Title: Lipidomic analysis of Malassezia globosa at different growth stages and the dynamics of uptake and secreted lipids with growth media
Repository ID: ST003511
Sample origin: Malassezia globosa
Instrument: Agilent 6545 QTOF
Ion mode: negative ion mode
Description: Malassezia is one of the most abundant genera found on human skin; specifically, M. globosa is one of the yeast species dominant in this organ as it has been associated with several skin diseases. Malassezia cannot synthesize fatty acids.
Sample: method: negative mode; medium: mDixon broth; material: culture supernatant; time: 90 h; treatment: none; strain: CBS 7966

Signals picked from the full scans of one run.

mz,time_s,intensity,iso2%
728.549,508,1.2e4,12
174.007,509,2.9e3,-
130.996,515,6.1e3,-
202.019,516,5.0e3,-
130.000,518,3.7e3,-
165.041,521,4.9e3,-
283.265,521,3.9e4,3
661.441,522,3.7e3,14
443.282,522,3.2e3,25
175.004,525,3.3e3,-
982.989,525,2.6e3,-
165.041,531,3.4e3,-
479.358,532,3.1e3,13
966.001,533,9.3e4,-
1034.991,533,1.9e4,-
710.539,546,5.7e3,16
730.564,568,5.5e3,17
686.539,576,4.1e3,22
712.554,583,2.6e3,-
1033.988,595,8.2e4,-
686.538,596,1.5e4,-
712.554,605,1.1e4,17
645.511,608,1.0e4,12
671.527,620,4.4e3,-
714.570,680,5.0e3,-
157.015,682,3.8e3,-
1033.988,683,8.7e4,-
545.349,702,2.6e3,-
653.516,704,2.9e3,-
729.618,710,7.9e3,14
1033.988,730,7.8e4,-
675.523,756,3.0e3,-
629.517,765,2.8e4,11
982.990,768,3.2e3,-
655.533,775,1.1e4,14
1175.779,784,9.5e3,39
119.036,789,4.5e3,-
187.003,804,3.1e3,-
202.019,816,4.9e3,-
174.007,820,3.3e3,-
1027.868,833,7.8e3,26
203.016,836,4.9e3,-
187.004,839,3.0e3,-
607.460,851,3.4e3,15
1033.988,859,8.1e4,-
1033.988,888,8.4e4,-
982.990,888,2.9e3,-
130.017,907,7.3e3,-
204.018,907,4.4e3,-
325.186,910,3.2e3,-
311.170,910,2.7e3,-
131.014,911,8.8e3,-
159.009,912,1.5e4,-
158.012,912,1.1e4,-
201.023,912,2.8e3,-
175.004,913,4.1e3,-
205.014,915,5.9e3,-
147.008,919,2.9e3,-
130.996,972,1.0e4,-
130.000,986,6.1e3,-
133.010,987,2.9e3,-
531.318,989,3.2e3,-
516.324,989,3.1e3,-
325.185,989,3.5e3,-
339.201,990,2.6e3,-
293.179,990,2.6e3,-
529.465,991,6.7e3,-
485.317,991,3.3e3,-
727.501,999,2.9e3,-
515.323,1002,7.4e3,-
514.326,1010,5.1e3,-
143.901,1027,2.9e3,-
713.623,1030,2.8e3,-
530.321,1032,2.6e3,-
755.534,1088,5.5e3,-
685.547,1088,3.8e3,-
158.012,1095,7.7e3,-
489.315,1103,4.0e3,-
239.060,1109,2.7e3,-
165.041,1109,2.6e3,-
488.313,1114,1.3e4,-
461.311,1117,3.5e3,-
1011.874,1137,3.3e3,28
239.060,1155,3.1e3,-
713.578,1170,3.3e3,17
783.565,1171,3.8e3,-
103.002,1171,2.8e3,-
782.566,1171,2.7e3,-
143.901,1177,2.7e3,-
165.041,1195,2.6e3,-
239.060,1197,3.5e3,-
103.002,1201,2.9e3,-
115.920,1208,3.5e3,-
325.185,1223,5.1e3,-
514.326,1224,3.3e3,-
531.318,1226,2.7e3,-
165.041,1235,3.0e3,-
239.060,1236,2.8e3,-
204.997,1236,2.9e3,-
187.003,1236,2.8e3,-
1035.993,1242,3.5e3,-
311.170,1243,3.5e3,-
103.002,1265,3.4e3,-
514.326,1266,3.2e3,-
461.311,1267,3.2e3,-
223.029,1270,3.3e3,-
239.060,1270,3.3e3,-
485.317,1274,3.2e3,-
761.601,1282,3.8e3,36
457.300,1282,8.0e3,-
657.395,1282,7.8e3,15
429.268,1282,4.6e3,-
417.323,1282,4.2e3,-
459.315,1282,3.6e3,-
565.381,1282,3.3e3,24
445.319,1282,3.1e3,-
239.060,1282,2.7e3,-
204.997,1283,4.6e3,-
219.049,1283,3.2e3,-
473.313,1283,4.9e3,-
165.041,1301,2.6e3,-
1528.356,1309,3.0e3,86
515.323,1311,3.7e3,-
514.326,1311,3.0e3,-
489.314,1316,4.1e3,-
461.311,1316,3.5e3,-
658.398,1324,9.6e3,-
459.315,1324,5.1e3,-
501.362,1324,2.8e3,-
761.600,1324,5.9e3,40
204.997,1324,5.4e3,-
291.052,1324,3.7e3,-
428.272,1324,2.8e3,-
313.079,1324,2.7e3,22
187.004,1324,2.7e3,-
657.395,1325,2.2e4,-
429.268,1325,1.0e4,7
456.303,1325,4.6e3,-
445.318,1325,3.8e3,-
218.053,1325,2.7e3,-
457.300,1325,1.9e4,-
239.060,1325,3.8e3,-
297.048,1325,2.9e3,-
233.009,1325,2.7e3,-
565.381,1325,4.8e3,-
204.001,1325,3.5e3,-
659.402,1325,2.8e3,-
417.323,1326,5.3e3,-
223.029,1326,3.5e3,-
219.049,1326,4.5e3,-
527.449,1326,2.8e3,-
165.041,1331,2.6e3,-
514.326,1341,2.9e3,-
1602.375,1345,2.9e3,-
1605.374,1345,2.6e3,-
488.313,1354,1.4e4,-
515.323,1355,3.4e3,-
485.317,1356,2.9e3,-
445.319,1361,3.5e3,-
313.079,1361,4.6e3,17
239.060,1362,6.6e3,-
459.315,1362,6.0e3,-
565.380,1362,5.1e3,-
165.041,1362,5.0e3,-
657.395,1362,2.1e4,-
219.049,1362,7.9e3,-
204.997,1362,6.4e3,-
218.053,1362,4.1e3,-
456.303,1362,6.5e3,-
291.052,1362,5.3e3,-
204.000,1362,4.7e3,-
457.300,1363,1.8e4,-
429.268,1363,1.2e4,-
290.055,1363,3.5e3,-
428.272,1363,2.9e3,-
566.382,1363,2.7e3,-
658.398,1363,1.1e4,-
223.029,1363,5.3e3,-
501.362,1363,4.1e3,-
145.049,1363,2.8e3,-
186.007,1363,2.7e3,-
417.323,1363,5.3e3,-
761.600,1364,7.9e3,34
297.048,1364,3.6e3,20
430.272,1364,3.0e3,-
187.003,1364,2.8e3,-
458.317,1365,3.3e3,-
105.017,1365,3.1e3,-
1676.394,1378,2.8e3,-
239.060,1384,4.1e3,13
165.041,1384,2.6e3,-
514.325,1386,2.8e3,-
515.323,1387,3.6e3,-
489.314,1388,4.1e3,-
487.310,1391,4.3e4,-
458.317,1395,3.5e3,-
657.395,1396,1.9e4,-
239.060,1396,3.7e3,-
456.303,1396,4.3e3,-
187.004,1396,2.8e3,-
763.602,1397,3.1e3,21
457.300,1397,1.8e4,-
290.055,1397,5.9e3,-
204.000,1397,3.4e3,-
145.049,1397,3.3e3,-
658.398,1397,9.1e3,-
291.052,1397,6.3e3,-
565.380,1397,5.3e3,-
218.053,1397,4.8e3,-
297.048,1397,3.1e3,-
761.600,1398,9.7e3,-
204.997,1398,8.0e3,-
191.001,1398,2.7e3,-
429.268,1398,9.6e3,-
219.049,1398,9.4e3,-
458.305,1398,4.3e3,-
223.029,1398,3.6e3,-
105.017,1398,3.1e3,-
417.323,1399,5.4e3,-
501.363,1399,3.7e3,19
165.041,1400,3.5e3,-
445.318,1400,4.1e3,-
459.315,1400,6.5e3,-
458.314,1401,3.3e3,-
515.323,1416,3.6e3,-
339.201,1419,4.0e3,-
115.921,1420,4.3e3,-
486.313,1421,2.2e4,-
501.362,1427,4.0e3,-
658.398,1428,7.9e3,-
204.000,1428,3.6e3,-
191.000,1428,3.7e3,-
762.603,1429,7.1e3,-
145.048,1429,4.3e3,-
456.303,1429,3.7e3,-
457.300,1429,1.3e4,-
291.051,1429,9.3e3,-
165.041,1429,6.3e3,13
218.053,1429,6.1e3,-
105.017,1429,3.4e3,-
219.049,1429,1.1e4,-
290.055,1429,6.9e3,-
761.600,1430,1.3e4,-
239.060,1430,8.7e3,-
429.268,1430,7.7e3,-
313.079,1430,5.8e3,-
565.381,1430,5.2e3,-
529.465,1430,2.8e3,-
187.004,1430,2.6e3,-
657.395,1431,1.7e4,-
445.318,1431,4.3e3,-
371.067,1432,2.9e3,-
223.029,1432,6.9e3,-
1823.431,1433,8.6e3,-
297.048,1433,5.8e3,-
1939.425,1433,4.3e3,69
415.312,1448,3.1e3,-
457.300,1450,9.9e3,-
1898.452,1451,2.6e4,-
1897.450,1451,1.3e4,-
297.048,1451,9.2e3,-
371.067,1451,5.7e3,22
319.100,1451,2.9e3,-
219.049,1451,1.4e4,-
291.052,1451,1.1e4,-
1175.779,1451,3.4e3,42
456.303,1451,3.0e3,-
290.055,1452,8.0e3,-
144.052,1452,3.5e3,-
305.048,1452,3.0e3,-
304.052,1452,2.7e3,-
191.001,1452,4.9e3,-
145.049,1452,5.3e3,-
218.053,1453,8.0e3,-
429.269,1453,6.8e3,-
762.603,1454,6.3e3,-
529.465,1455,2.8e3,-
461.312,1455,3.7e3,-
417.323,1456,6.0e3,-
447.315,1456,3.0e3,-
415.316,1456,3.0e3,-
413.309,1456,2.8e3,-
658.398,1457,8.6e3,-
460.317,1457,3.9e3,-
657.395,1459,1.8e4,-
458.315,1459,4.9e3,-
659.401,1460,2.9e3,-
459.315,1460,7.5e3,-
473.313,1460,6.8e3,-
501.362,1460,3.6e3,-
488.313,1461,1.0e4,-
132.923,1461,3.4e3,-
415.308,1461,3.3e3,-
1972.470,1462,1.9e4,-
1971.469,1462,9.2e3,-
763.601,1464,4.4e3,-
529.465,1465,3.3e3,-
144.052,1465,3.3e3,-
291.052,1465,1.4e4,-
145.049,1465,5.9e3,-
305.048,1465,4.2e3,-
318.104,1465,3.6e3,-
187.004,1465,2.6e3,-
219.049,1465,1.7e4,-
277.055,1465,2.9e3,-
1175.779,1465,2.8e3,45
204.997,1466,9.9e3,-
290.055,1466,9.2e3,-
265.052,1466,3.2e3,-
319.100,1466,3.0e3,-
761.600,1467,1.1e4,-
240.061,1468,3.7e3,-
458.316,1468,3.6e3,-
488.313,1470,7.3e3,-
371.067,1470,6.5e3,-
474.316,1470,2.6e3,-
486.313,1471,1.2e4,-
565.380,1471,7.2e3,-
487.310,1471,2.3e4,-
566.382,1472,3.6e3,-
501.362,1472,3.4e3,-
239.060,1473,1.4e4,-
204.000,1474,5.0e3,-
291.051,1474,1.5e4,-
290.055,1474,1.2e4,-
159.008,1474,6.0e3,-
191.000,1474,5.4e3,-
277.054,1474,3.2e3,-
318.103,1474,3.0e3,-
218.053,1475,8.9e3,-
304.051,1475,4.7e3,-
130.017,1475,4.2e3,-
289.058,1475,3.2e3,-
451.293,1475,1.0e4,-
144.052,1475,3.2e3,-
297.048,1476,8.7e3,21
223.029,1477,1.4e4,-
165.041,1477,1.1e4,-
293.179,1477,4.5e3,-
509.317,1478,2.7e3,-
415.309,1478,2.9e3,-
487.310,1479,1.6e4,13
486.314,1479,7.4e3,-
459.315,1479,5.5e3,43
453.290,1479,4.8e3,-
313.079,1480,8.2e3,-
115.002,1481,3.1e3,-
130.996,1482,1.4e4,-
729.618,1483,4.4e3,-
486.313,1484,4.2e3,-
487.310,1485,9.5e3,-
746.615,1485,3.6e3,-
224.029,1485,2.8e3,-
452.296,1486,3.8e3,-
318.104,1487,2.7e3,-
103.001,1487,2.6e3,-
745.612,1489,6.5e3,-
487.311,1490,6.2e3,-
105.017,1491,4.4e3,-
133.010,1493,2.6e3,-
104.997,1494,2.8e3,-
130.000,1504,7.2e3,-
1033.988,1508,1.2e5,-
205.053,1512,1.2e4,-
204.056,1514,3.7e3,-
277.055,1517,4.4e3,-
1033.988,1536,1.2e5,-
1034.990,1542,2.5e4,-
134.865,1543,2.7e3,-
1035.992,1559,5.0e3,-
248.961,1569,3.1e3,-
112.986,1578,1.3e4,-
293.179,1608,3.9e3,-
459.315,1609,5.4e3,-
445.318,1609,3.5e3,-
325.185,1612,3.3e3,-
132.923,1615,4.5e3,-
755.625,1616,3.2e3,-
339.201,1617,2.6e3,-
417.323,1619,3.8e3,-
485.317,1619,5.6e3,-
487.310,1619,7.2e4,-
486.313,1619,3.6e4,-
489.315,1621,6.5e3,-
115.921,1621,6.4e3,-
460.314,1622,6.2e3,-
516.324,1625,3.1e3,-
461.311,1625,1.1e4,-
514.326,1626,5.0e3,-
515.323,1626,7.8e3,-
116.928,1627,2.8e3,-
130.017,1628,4.9e3,-
462.314,1629,4.0e3,-
531.318,1629,3.2e3,-
103.002,1630,2.9e3,-
104.997,1630,6.1e3,-
149.004,1636,3.8e3,-
159.009,1637,8.9e3,-
104.001,1638,3.3e3,-
175.004,1639,3.2e3,-
